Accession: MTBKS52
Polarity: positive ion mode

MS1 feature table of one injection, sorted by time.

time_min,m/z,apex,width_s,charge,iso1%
15.56,527.523,2.2e1,6,-,-
15.57,580.580,6.4e1,6,-,-
15.57,648.640,3.8e1,2,-,-
15.57,607.591,3.7e1,6,-,-
15.57,652.672,3.5e1,4,-,-
15.57,593.572,3.4e1,5,-,-
15.57,482.467,3.1e1,13,-,-
15.57,619.581,2.7e1,6,-,-
15.58,526.537,4.3e1,5,-,-
15.58,660.633,4.2e1,6,-,-
15.58,577.541,3.8e1,14,-,-
15.58,146.979,3.2e1,8,-,-
15.58,518.472,2.3e1,4,-,-
15.59,144.983,6.3e1,41,-,-
15.59,664.666,4.6e1,16,-,-
15.59,630.592,4.3e1,15,-,-
15.59,591.547,3.8e1,4,-,-
15.59,638.660,3.8e1,3,-,-
15.59,628.575,2.9e1,5,-,-
15.59,682.654,2.5e1,5,-,-
15.59,541.550,2.4e1,5,-,-
15.59,680.705,2.3e1,3,-,-
15.59,615.397,6.6e1,5,-,-
15.59,383.264,6.5e1,6,-,-
15.59,616.415,6.3e1,5,-,-
15.59,620.602,5.6e1,8,-,-
15.59,534.497,5.0e1,30,1,47
15.59,567.567,3.2e1,7,-,-
15.59,494.462,2.6e1,4,-,-
15.59,661.448,2.4e1,9,-,-
15.59,532.481,2.4e1,4,-,-
15.59,181.122,2.2e1,5,-,-
15.60,649.404,5.0e1,4,-,-
15.60,602.553,4.7e1,9,-,-
15.60,317.206,3.3e1,3,-,-
15.60,101.506,2.8e1,9,-,-
15.60,381.235,2.8e1,4,-,-
15.61,243.883,5.9e1,12,-,-
15.61,692.682,3.0e1,10,-,-
15.61,569.570,2.9e1,7,-,-
15.61,670.623,2.5e1,5,-,-
15.61,827.493,2.2e1,5,-,-
15.61,558.499,2.1e1,12,-,-
15.61,714.680,2.1e1,7,-,-
15.61,718.721,2.1e1,7,-,-
15.61,158.964,2.0e1,8,-,-
15.61,688.679,1.9e1,5,-,-
15.62,592.581,6.9e1,5,-,-
15.62,562.528,6.5e1,19,-,-
15.62,578.565,6.3e1,5,-,-
15.62,633.608,3.2e1,5,-,-
15.62,549.514,2.8e1,14,-,-
15.62,523.502,2.7e1,4,-,-
15.62,647.616,2.6e1,4,-,-
15.62,677.669,2.3e1,6,-,-
15.63,610.621,6.2e1,18,-,-
15.63,593.580,4.4e1,17,-,-
15.63,508.487,3.6e1,6,-,-
15.63,716.699,2.5e1,7,-,-
15.64,596.603,5.6e1,15,1,40
15.64,638.645,4.4e1,6,-,-
15.64,660.643,3.7e1,5,-,-
15.64,115.967,3.0e1,8,-,-
15.64,663.652,2.8e1,2,-,-
15.64,675.649,2.3e1,7,-,-
15.64,594.599,6.5e1,5,-,-
15.64,560.518,4.3e1,19,-,-
15.64,553.546,4.1e1,14,-,-
15.64,690.666,3.4e1,6,-,-
15.64,539.531,3.3e1,19,-,-
15.64,146.982,3.1e1,12,-,-
15.64,535.499,2.1e1,5,-,-
15.65,646.617,4.5e1,5,-,-
15.65,577.552,3.7e1,7,-,-
15.65,605.572,3.4e1,6,-,-
15.66,564.546,7.9e1,24,-,-
15.66,937.580,7.2e1,14,-,-
15.66,536.515,6.0e1,51,-,-
15.66,524.516,5.8e1,11,1,55
15.66,650.643,5.0e1,7,-,-
15.66,551.537,4.4e1,6,-,-
15.66,614.546,2.9e1,5,-,-
15.66,637.641,2.9e1,4,-,-
15.66,556.584,2.4e1,4,-,-
15.66,528.540,2.1e1,7,-,-
15.66,472.254,2.0e1,8,-,-
15.67,554.566,5.5e1,3,-,-
15.67,338.342,5.3e1,6,1,31
15.67,631.594,2.7e1,7,-,-
15.68,531.396,7.1e1,4,-,-
15.68,646.622,5.3e1,27,-,-
15.68,406.329,4.7e1,15,-,-
15.68,542.556,2.8e1,4,-,-
15.68,680.693,2.6e1,5,-,-
15.68,686.652,2.6e1,3,-,-
15.68,714.696,2.1e1,4,-,-
15.69,609.613,3.5e1,6,-,-
15.69,526.522,3.5e1,4,-,-
15.69,600.534,3.2e1,4,-,-
15.69,570.589,2.7e1,3,-,-
